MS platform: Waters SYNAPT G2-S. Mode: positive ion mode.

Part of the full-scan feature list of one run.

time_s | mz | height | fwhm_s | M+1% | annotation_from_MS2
269 | 466.052 | 7.1e3 | 20 | 28 |
269 | 849.242 | 6.7e3 | 41 | - |
269 | 223.132 | 6.0e3 | 12 | - |
269 | 160.120 | 5.6e3 | 12 | - |
272 | 253.141 | 6.8e3 | 25 | - |
272 | 223.072 | 4.4e3 | 20 | - |
272 | 457.105 | 4.1e3 | 17 | 25 |
276 | 450.173 | 5.3e3 | 20 | - |
276 | 235.132 | 4.5e3 | 28 | - |
280 | 330.225 | 1.7e4 | 16 | - |
280 | 286.200 | 1.2e4 | 13 | 20 |
284 | 271.164 | 5.0e3 | 25 | - |
289 | 328.210 | 1.2e4 | 12 | - |
289 | 419.130 | 1.1e4 | 21 | 21 |
289 | 433.108 | 8.6e3 | 16 | - |
289 | 121.065 | 8.4e3 | 16 | - |
289 | 217.085 | 6.2e3 | 16 | - |
289 | 411.160 | 4.3e3 | 16 | - |
292 | 537.227 | 5.2e3 | 20 | - |
297 | 330.226 | 2.2e5 | 12 | 15 |
297 | 267.119 | 3.1e4 | 12 | 14 |
297 | 151.075 | 7.6e3 | 28 | - |
297 | 165.090 | 5.6e3 | 28 | - | C10H13O2+
297 | 209.116 | 5.0e3 | 12 | - |
297 | 253.142 | 4.2e3 | 15 | - |
304 | 421.144 | 7.7e4 | 15 | 18 |
304 | 159.116 | 1.8e4 | 15 | 13 | C12H15+
304 | 177.127 | 1.5e4 | 15 | 13 | C12H17O+
304 | 245.114 | 9.5e3 | 15 | - |
304 | 437.114 | 8.0e3 | 28 | 27 |
304 | 117.069 | 7.6e3 | 15 | - |
304 | 403.134 | 5.7e3 | 15 | - |
308 | 450.173 | 5.3e4 | 12 | - | C22H28NO9+
312 | 429.171 | 8.8e3 | 16 | - |
317 | 286.200 | 2.6e6 | 13 | 14 |
317 | 227.127 | 8.4e4 | 13 | - |
317 | 308.182 | 1.6e4 | 16 | - |
317 | 249.109 | 1.5e4 | 13 | - |
317 | 407.162 | 8.6e3 | 23 | 26 |
317 | 144.102 | 4.2e3 | 20 | - |
325 | 463.155 | 9.4e4 | 12 | - | C21H28NaO10+
325 | 151.075 | 3.5e4 | 12 | - |
325 | 247.132 | 1.3e4 | 12 | - |
325 | 265.142 | 1.0e4 | 20 | - |
325 | 183.080 | 5.5e3 | 15 | - | C13H11O+
325 | 199.021 | 4.3e3 | 15 | - |
328 | 363.142 | 8.0e4 | 20 | 19 |
328 | 330.226 | 5.1e4 | 20 | 17 |
328 | 299.126 | 8.0e3 | 15 | - |
328 | 443.127 | 5.8e3 | 20 | 22 |
328 | 403.134 | 5.8e3 | 20 | - |
328 | 345.131 | 5.3e3 | 20 | 25 |
328 | 317.137 | 5.0e3 | 16 | - |
328 | 377.089 | 4.0e3 | 20 | - |
340 | 407.164 | 1.1e4 | 21 | - |
340 | 213.090 | 6.2e3 | 17 | - |
340 | 409.145 | 5.2e3 | 17 | 19 |
345 | 286.200 | 2.5e5 | 17 | 14 |
345 | 227.127 | 9.0e3 | 17 | - |
345 | 125.096 | 5.7e3 | 25 | - |
345 | 130.050 | 4.0e3 | 25 | - |
348 | 421.144 | 3.3e5 | 17 | 18 |
348 | 245.114 | 1.2e5 | 12 | - |
348 | 159.116 | 1.0e5 | 17 | 12 |
348 | 205.122 | 6.6e4 | 12 | - |
348 | 267.120 | 3.4e4 | 17 | - |
348 | 117.069 | 3.2e4 | 17 | - |
348 | 163.075 | 2.9e4 | 12 | - |
348 | 437.117 | 2.9e4 | 12 | 21 |
348 | 328.210 | 2.2e4 | 17 | - |
348 | 819.299 | 2.1e4 | 21 | 38 |
348 | 416.189 | 1.7e4 | 12 | - |
348 | 147.080 | 8.0e3 | 20 | - |
348 | 400.125 | 6.9e3 | 21 | - |
348 | 129.069 | 6.6e3 | 17 | - |
348 | 107.049 | 6.4e3 | 12 | - |
348 | 311.145 | 5.7e3 | 17 | - |
348 | 317.137 | 5.4e3 | 25 | - |
348 | 177.090 | 4.9e3 | 28 | - |
348 | 841.280 | 4.7e3 | 29 | - |
348 | 253.140 | 4.5e3 | 17 | - |
348 | 381.152 | 4.5e3 | 17 | - |
348 | 387.161 | 4.3e3 | 20 | - |
348 | 434.063 | 4.0e3 | 21 | - |
348 | 207.101 | 4.0e3 | 34 | - |
353 | 269.134 | 7.6e3 | 20 | - |
357 | 469.202 | 5.1e4 | 17 | - |
357 | 450.173 | 3.9e4 | 20 | 22 |
357 | 293.136 | 2.9e4 | 12 | - |
357 | 298.200 | 9.0e3 | 17 | - |
357 | 235.168 | 7.4e3 | 20 | - |
357 | 372.236 | 6.9e3 | 25 | - |
357 | 293.171 | 6.7e3 | 25 | - |
357 | 191.106 | 6.7e3 | 17 | - |
357 | 411.198 | 5.4e3 | 17 | - |
357 | 217.158 | 4.3e3 | 25 | - |
357 | 173.096 | 4.2e3 | 17 | - |
360 | 330.226 | 4.7e5 | 12 | 23 |
360 | 165.090 | 2.6e4 | 16 | - |
360 | 463.154 | 1.2e4 | 12 | 23 |
360 | 213.090 | 1.1e4 | 29 | - |
360 | 204.086 | 8.1e3 | 24 | - |
360 | 151.075 | 6.2e3 | 16 | - |
360 | 435.160 | 4.3e3 | 16 | - |
365 | 229.085 | 2.2e5 | 20 | - |
365 | 159.116 | 1.8e5 | 13 | 11 | C12H15+
365 | 245.114 | 1.5e5 | 13 | - |
365 | 205.121 | 1.0e5 | 13 | 13 |
365 | 163.075 | 1.0e5 | 22 | - |
365 | 400.267 | 3.5e4 | 17 | - |
365 | 455.186 | 2.1e4 | 17 | 24 |
365 | 131.085 | 1.5e4 | 22 | - |
365 | 177.090 | 1.5e4 | 13 | - |
365 | 385.145 | 1.2e4 | 17 | - |
365 | 147.080 | 9.8e3 | 17 | - |
365 | 308.184 | 7.6e3 | 17 | - |
365 | 501.227 | 6.2e3 | 34 | - |
369 | 464.188 | 7.6e5 | 17 | 22 | C23H30NO9+
369 | 167.085 | 4.3e5 | 17 | 12 |
369 | 165.069 | 9.1e4 | 17 | - |
369 | 152.062 | 5.6e4 | 17 | 11 |
369 | 288.158 | 5.6e4 | 24 | - |
369 | 251.127 | 4.7e4 | 29 | - |
369 | 271.204 | 2.9e4 | 21 | - |
369 | 402.283 | 2.9e4 | 22 | - |
369 | 166.075 | 2.6e4 | 25 | - |
369 | 486.170 | 2.5e4 | 33 | - |
369 | 255.210 | 1.4e4 | 21 | - |
369 | 253.194 | 1.3e4 | 21 | - |
369 | 419.129 | 1.0e4 | 17 | - |
369 | 203.070 | 8.5e3 | 22 | - |
369 | 379.136 | 7.2e3 | 24 | - |
369 | 175.111 | 6.4e3 | 22 | - |
369 | 273.108 | 4.3e3 | 17 | - |
374 | 457.202 | 1.5e5 | 17 | - |
374 | 301.218 | 6.4e4 | 29 | - |
374 | 313.217 | 4.5e4 | 46 | 16 |
374 | 525.265 | 3.2e4 | 17 | - |
374 | 455.223 | 1.9e4 | 29 | - |
374 | 223.169 | 1.9e4 | 13 | - |
374 | 297.166 | 1.8e4 | 17 | - |
374 | 217.086 | 1.2e4 | 33 | - |
374 | 189.090 | 1.2e4 | 17 | - |
374 | 205.158 | 1.1e4 | 13 | - |
374 | 283.204 | 8.2e3 | 21 | - |
374 | 560.303 | 7.6e3 | 29 | - |
374 | 143.085 | 7.3e3 | 17 | - |
374 | 399.198 | 7.1e3 | 25 | - |
374 | 307.161 | 6.3e3 | 25 | - |
374 | 285.180 | 5.4e3 | 22 | - |
374 | 187.148 | 5.1e3 | 21 | - |
374 | 409.144 | 4.5e3 | 22 | - |
374 | 203.179 | 4.2e3 | 53 | - |
374 | 221.153 | 4.0e3 | 63 | - |
374 | 259.132 | 4.0e3 | 17 | - |
377 | 219.101 | 1.1e6 | 25 | - |
377 | 191.106 | 7.4e5 | 17 | 10 | C12H15O2+
377 | 347.220 | 2.5e5 | 17 | - |
377 | 145.101 | 2.4e5 | 17 | - |
377 | 563.243 | 2.2e5 | 26 | - |
377 | 274.143 | 1.8e5 | 21 | - |
377 | 117.070 | 1.3e5 | 17 | 12 |
377 | 411.160 | 1.1e5 | 17 | - |
377 | 173.096 | 8.7e4 | 13 | - |
377 | 177.127 | 7.3e4 | 17 | - |
377 | 115.054 | 3.7e4 | 17 | - |
377 | 235.130 | 2.7e4 | 17 | - |
377 | 107.049 | 2.7e4 | 22 | - |
377 | 155.085 | 2.4e4 | 17 | - |
377 | 119.085 | 1.9e4 | 25 | - |
377 | 128.062 | 1.6e4 | 21 | - |
377 | 299.199 | 1.2e4 | 24 | - |
377 | 129.069 | 1.2e4 | 25 | - |
377 | 269.189 | 1.1e4 | 26 | 23 |
377 | 317.210 | 1.0e4 | 21 | - |
377 | 195.137 | 1.0e4 | 17 | - |
377 | 149.096 | 8.4e3 | 24 | - |
377 | 354.226 | 7.4e3 | 29 | - |
377 | 281.171 | 6.8e3 | 17 | - |
377 | 153.069 | 6.2e3 | 33 | - |
377 | 381.188 | 5.1e3 | 21 | - |
377 | 135.080 | 4.8e3 | 25 | - |
377 | 149.132 | 4.6e3 | 50 | - |
377 | 491.264 | 4.5e3 | 12 | - |
377 | 185.132 | 3.9e3 | 21 | - |
382 | 310.200 | 2.2e6 | 21 | 16 |
382 | 358.257 | 9.4e4 | 16 | 20 |
382 | 412.282 | 4.5e4 | 24 | - |
382 | 430.292 | 3.2e4 | 24 | - |
382 | 121.101 | 1.2e4 | 24 | - |
382 | 252.130 | 6.9e3 | 25 | - |
382 | 505.237 | 6.3e3 | 29 | - |
382 | 123.117 | 5.2e3 | 16 | - |
382 | 342.225 | 4.8e3 | 21 | - |
386 | 300.216 | 3.2e5 | 17 | - |
386 | 476.188 | 2.4e4 | 26 | 28 |
386 | 373.272 | 2.3e4 | 24 | 29 |
386 | 398.252 | 4.8e3 | 33 | - |
389 | 336.215 | 1.3e5 | 21 | - |
389 | 354.099 | 8.6e4 | 29 | - |
389 | 183.080 | 5.0e4 | 16 | - |
389 | 413.176 | 4.3e4 | 16 | 19 |
389 | 287.199 | 2.6e4 | 16 | - |
389 | 529.258 | 2.5e4 | 16 | - |
389 | 503.222 | 2.2e4 | 12 | - |
389 | 549.263 | 1.2e4 | 26 | - |
389 | 427.192 | 7.3e3 | 16 | - |
389 | 435.196 | 6.7e3 | 16 | - |
389 | 267.121 | 6.4e3 | 24 | - |
389 | 509.270 | 5.6e3 | 26 | - |
389 | 201.163 | 4.8e3 | 26 | - |
389 | 233.116 | 4.7e3 | 24 | - |
389 | 353.156 | 4.2e3 | 16 | - |
389 | 375.177 | 4.1e3 | 21 | - |
394 | 330.226 | 8.8e4 | 21 | - |
394 | 303.234 | 7.6e4 | 13 | - |
394 | 135.116 | 4.4e4 | 17 | - |
394 | 465.245 | 2.2e4 | 21 | - |
394 | 421.144 | 1.8e4 | 21 | - |
394 | 177.090 | 1.8e4 | 13 | - |
394 | 365.119 | 1.7e4 | 12 | - |
394 | 400.267 | 1.2e4 | 17 | - |
394 | 199.021 | 8.5e3 | 24 | - |
394 | 107.085 | 8.1e3 | 17 | - |
394 | 360.272 | 6.7e3 | 46 | - |
394 | 293.172 | 6.2e3 | 21 | - |
394 | 135.080 | 5.7e3 | 17 | - |
394 | 371.256 | 5.2e3 | 21 | - |
394 | 353.246 | 4.5e3 | 29 | - |
394 | 109.101 | 4.4e3 | 33 | - |
394 | 437.175 | 4.0e3 | 42 | - |
398 | 312.215 | 2.8e5 | 41 | - |
398 | 159.116 | 9.0e4 | 17 | 12 |
398 | 451.191 | 7.8e4 | 12 | - |
398 | 163.075 | 6.9e4 | 17 | - |
398 | 205.122 | 6.1e4 | 17 | - |
398 | 439.191 | 1.2e4 | 21 | 27 |
398 | 253.142 | 9.2e3 | 29 | - |
398 | 189.163 | 7.8e3 | 22 | - |
398 | 235.168 | 7.1e3 | 22 | - |
398 | 437.211 | 6.7e3 | 25 | 21 |
398 | 339.176 | 5.8e3 | 21 | - |
398 | 147.116 | 5.7e3 | 29 | - |
398 | 133.101 | 5.0e3 | 63 | - |
398 | 245.152 | 4.8e3 | 21 | - |
398 | 201.054 | 4.3e3 | 24 | - |
398 | 217.158 | 4.2e3 | 25 | - |
403 | 356.241 | 1.2e5 | 22 | 18 |
403 | 295.150 | 2.3e4 | 17 | - |
403 | 204.086 | 1.0e4 | 17 | - |
403 | 453.206 | 8.6e3 | 25 | - |
403 | 321.177 | 7.7e3 | 25 | - |
403 | 591.312 | 7.3e3 | 22 | - |
403 | 279.157 | 7.0e3 | 25 | - |
403 | 213.145 | 6.0e3 | 13 | - |
403 | 353.191 | 5.8e3 | 25 | - |
403 | 483.215 | 5.5e3 | 22 | - |
403 | 207.174 | 5.4e3 | 25 | - |
403 | 277.141 | 5.3e3 | 29 | - |
403 | 535.247 | 5.2e3 | 25 | - |
403 | 317.135 | 4.9e3 | 33 | - |
403 | 441.113 | 4.2e3 | 17 | - |
403 | 231.137 | 4.2e3 | 21 | - |
406 | 314.231 | 9.2e5 | 13 | 16 | C17H32NO4+
406 | 355.261 | 4.2e4 | 21 | 26 |
406 | 255.158 | 3.0e4 | 17 | - |
406 | 490.204 | 1.6e4 | 33 | - |
406 | 300.158 | 9.3e3 | 29 | - |
406 | 299.235 | 7.7e3 | 38 | - |
406 | 589.294 | 7.0e3 | 24 | - |
411 | 358.257 | 1.4e6 | 16 | 18 |
411 | 351.178 | 4.3e4 | 16 | - |
411 | 257.156 | 4.0e4 | 16 | - |
411 | 291.157 | 2.8e4 | 16 | - |
411 | 485.233 | 2.4e4 | 16 | - |
411 | 237.148 | 1.8e4 | 16 | - |
411 | 453.170 | 1.8e4 | 21 | - |
411 | 169.103 | 1.5e4 | 34 | - |
411 | 301.178 | 7.7e3 | 24 | - |
411 | 321.166 | 7.5e3 | 21 | - |
411 | 425.212 | 5.1e3 | 16 | - |
411 | 409.219 | 4.0e3 | 34 | - |
411 | 251.199 | 4.0e3 | 29 | - |
415 | 414.298 | 1.4e5 | 21 | - |
415 | 403.134 | 8.2e4 | 12 | 20 |
415 | 415.191 | 3.5e4 | 12 | - |
415 | 274.182 | 2.6e4 | 16 | - |
415 | 137.132 | 2.3e4 | 17 | - |
415 | 382.256 | 1.1e4 | 25 | - |
415 | 257.225 | 6.0e3 | 21 | - |
415 | 339.266 | 5.6e3 | 33 | - |
415 | 455.222 | 5.5e3 | 17 | - |
415 | 391.207 | 4.5e3 | 17 | - |
418 | 209.117 | 4.8e5 | 16 | - |
418 | 567.201 | 1.3e5 | 21 | - |
418 | 441.206 | 2.4e4 | 21 | 22 |
418 | 369.150 | 1.4e4 | 21 | - |
418 | 511.247 | 5.4e3 | 33 | - |
418 | 261.108 | 4.8e3 | 26 | - |
418 | 233.189 | 4.0e3 | 21 | - |
423 | 328.246 | 5.1e4 | 17 | 19 |
423 | 353.245 | 4.8e4 | 25 | - |
423 | 317.250 | 2.3e4 | 16 | - |
423 | 255.210 | 2.3e4 | 17 | - |
423 | 340.246 | 2.2e4 | 17 | 33 |
423 | 563.244 | 1.5e4 | 21 | - |
423 | 347.219 | 1.3e4 | 41 | - |
423 | 489.243 | 1.1e4 | 29 | - |
423 | 273.220 | 8.9e3 | 26 | - |
423 | 387.139 | 7.1e3 | 37 | - |
427 | 161.132 | 8.6e5 | 17 | 11 |
427 | 365.157 | 8.4e5 | 12 | - |
427 | 405.150 | 5.4e5 | 12 | 18 |
427 | 119.085 | 6.9e4 | 17 | 9 |
427 | 229.119 | 6.3e4 | 17 | - |
427 | 787.309 | 4.4e4 | 17 | 40 |
427 | 421.122 | 3.3e4 | 21 | 21 |
427 | 207.137 | 2.8e4 | 17 | - |
427 | 105.069 | 2.7e4 | 17 | - |
427 | 141.018 | 2.5e4 | 17 | - |
427 | 400.194 | 2.2e4 | 21 | - |
427 | 273.147 | 1.3e4 | 24 | - |
427 | 201.126 | 1.0e4 | 24 | - |
427 | 117.069 | 9.0e3 | 17 | - |
427 | 203.142 | 7.0e3 | 21 | - |
427 | 319.152 | 6.9e3 | 21 | - |
427 | 173.132 | 4.6e3 | 17 | - |
432 | 443.222 | 3.7e4 | 22 | - |
432 | 513.263 | 3.5e4 | 17 | - |
432 | 391.170 | 1.1e4 | 22 | - |
432 | 279.230 | 1.1e4 | 22 | - |
432 | 211.061 | 6.8e3 | 17 | - |
432 | 315.118 | 5.3e3 | 29 | - |
432 | 267.193 | 5.0e3 | 37 | - |
432 | 455.259 | 5.0e3 | 25 | 27 |
435 | 342.262 | 2.7e4 | 17 | - |
435 | 427.130 | 4.9e3 | 20 | - |
440 | 271.187 | 5.8e3 | 15 | - |
444 | 357.277 | 1.0e4 | 20 | - |
444 | 301.178 | 9.7e3 | 25 | - |
444 | 319.188 | 9.6e3 | 29 | - |
444 | 167.085 | 8.3e3 | 17 | - |
444 | 465.207 | 4.0e3 | 17 | - |
447 | 288.288 | 3.9e4 | 12 | - |
455 | 209.116 | 6.0e3 | 32 | - |
472 | 421.217 | 4.5e3 | 12 | - |
475 | 268.262 | 8.5e3 | 23 | - |
480 | 251.101 | 1.2e5 | 25 | - |
480 | 161.132 | 9.7e3 | 16 | - |
480 | 260.094 | 6.6e3 | 25 | - |
488 | 359.238 | 3.4e4 | 13 | 18 |
500 | 332.329 | 1.1e4 | 16 | 25 |
508 | 235.169 | 6.1e3 | 24 | - |
516 | 365.134 | 3.5e4 | 16 | 18 |
516 | 381.107 | 3.9e3 | 16 | - |
519 | 313.234 | 1.1e4 | 16 | - |
519 | 269.207 | 1.1e4 | 20 | - |
524 | 335.124 | 9.5e3 | 20 | - |
524 | 351.098 | 5.9e3 | 15 | - |
528 | 301.140 | 4.7e4 | 16 | - |
528 | 661.391 | 1.1e4 | 16 | - |
528 | 639.376 | 4.9e3 | 12 | - |
539 | 283.223 | 9.0e3 | 20 | - |
539 | 327.249 | 5.2e3 | 17 | - |
539 | 228.231 | 4.8e3 | 17 | - |
544 | 331.222 | 1.1e4 | 17 | - |
544 | 375.248 | 7.4e3 | 17 | - |
544 | 419.274 | 6.0e3 | 20 | - |
544 | 311.125 | 4.1e3 | 17 | - |
559 | 341.265 | 6.3e4 | 15 | 19 |
559 | 297.239 | 4.0e4 | 15 | 17 |
559 | 385.290 | 3.7e4 | 15 | - |
559 | 429.316 | 1.7e4 | 20 | - |
559 | 357.238 | 4.8e3 | 20 | - |
573 | 311.254 | 3.5e4 | 17 | 18 |
573 | 355.280 | 1.4e4 | 17 | 21 |
573 | 256.263 | 1.1e4 | 17 | - |
576 | 170.096 | 6.0e3 | 251 | 19 | C12H12N+
576 | 399.305 | 4.6e3 | 16 | - |
576 | 443.332 | 4.4e3 | 28 | - |
588 | 325.269 | 6.8e3 | 20 | 24 |
596 | 369.295 | 4.9e3 | 20 | 20 |
601 | 173.078 | 6.6e3 | 243 | - |
601 | 550.625 | 6.2e3 | 16 | 33 |
620 | 229.140 | 4.8e3 | 248 | - |
637 | 393.296 | 7.3e3 | 12 | 21 |
696 | 217.104 | 5.5e3 | 251 | - |
704 | 610.180 | 1.2e4 | 16 | 54 |
735 | 685.431 | 4.3e3 | 16 | - |
759 | 124.087 | 1.0e4 | 239 | - |
795 | 158.964 | 6.4e3 | 28 | - |
795 | 230.139 | 6.0e3 | 17 | - |
795 | 103.955 | 5.2e3 | 25 | - |
799 | 118.086 | 4.5e3 | 28 | - |
819 | 113.963 | 1.3e4 | 39 | - |
827 | 137.987 | 1.2e4 | 40 | 7 |
827 | 190.932 | 4.7e3 | 47 | - |
